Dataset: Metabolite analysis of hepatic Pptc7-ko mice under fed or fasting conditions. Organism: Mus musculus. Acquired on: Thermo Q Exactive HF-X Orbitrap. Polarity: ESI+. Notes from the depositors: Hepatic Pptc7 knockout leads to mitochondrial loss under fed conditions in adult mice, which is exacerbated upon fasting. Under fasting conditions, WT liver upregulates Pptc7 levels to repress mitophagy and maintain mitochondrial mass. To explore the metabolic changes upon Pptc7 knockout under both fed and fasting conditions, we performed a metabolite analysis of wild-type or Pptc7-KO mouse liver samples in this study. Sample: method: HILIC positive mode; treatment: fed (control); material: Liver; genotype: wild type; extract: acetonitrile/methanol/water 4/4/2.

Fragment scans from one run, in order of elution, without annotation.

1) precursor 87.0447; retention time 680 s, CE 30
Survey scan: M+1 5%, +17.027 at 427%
87.045(100.00);70.066(1.03);70.038(9.06);69.054(0.54);69.034(1.45)

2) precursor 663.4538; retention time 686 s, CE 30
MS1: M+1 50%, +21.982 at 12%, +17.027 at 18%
551.329(13.10);495.266(100.00);439.203(43.75);383.141(8.63);57.071(2.55)

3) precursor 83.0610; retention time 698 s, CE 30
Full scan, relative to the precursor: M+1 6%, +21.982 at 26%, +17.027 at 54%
83.061(100.00);56.050(5.94);55.055(0.82);55.030(0.57)

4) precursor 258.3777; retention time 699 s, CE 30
184.073(8.40);125.000(9.15);104.108(100.00);86.097(4.82)

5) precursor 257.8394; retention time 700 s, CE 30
184.073(8.49);125.000(8.80);104.108(100.00);86.097(4.82)

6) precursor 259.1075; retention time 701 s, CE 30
185.077(8.89);184.073(5.53);126.003(3.41);125.000(10.71);105.111(100.00);
104.107(67.97);87.100(4.47);86.097(2.98)

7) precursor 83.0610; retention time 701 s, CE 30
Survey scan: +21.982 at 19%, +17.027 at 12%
83.061(100.00);56.050(7.19);55.055(0.66)

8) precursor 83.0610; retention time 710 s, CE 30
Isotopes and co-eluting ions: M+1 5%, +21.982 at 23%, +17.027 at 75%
83.061(100.00);56.050(7.22);55.055(0.62);55.030(1.27);54.035(0.98)

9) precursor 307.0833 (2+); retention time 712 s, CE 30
355.074(11.49);257.077(13.46);243.044(13.18);235.021(23.34);231.043(45.58);
179.048(24.94);177.033(35.74);130.050(95.90);84.045(100.00);76.040(22.71)

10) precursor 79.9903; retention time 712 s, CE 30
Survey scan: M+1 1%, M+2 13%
73.900(45.84);53.039(100.00)

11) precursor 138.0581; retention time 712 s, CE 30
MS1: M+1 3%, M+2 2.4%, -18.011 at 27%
138.055(65.67);121.101(23.38);120.048(100.00);96.996(28.03)

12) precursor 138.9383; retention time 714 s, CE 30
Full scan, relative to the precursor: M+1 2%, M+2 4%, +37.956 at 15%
108.232(81.69);101.658(90.98);95.283(88.11);95.155(100.00);91.652(93.46);
71.025(89.47);65.846(72.93);64.053(91.73)
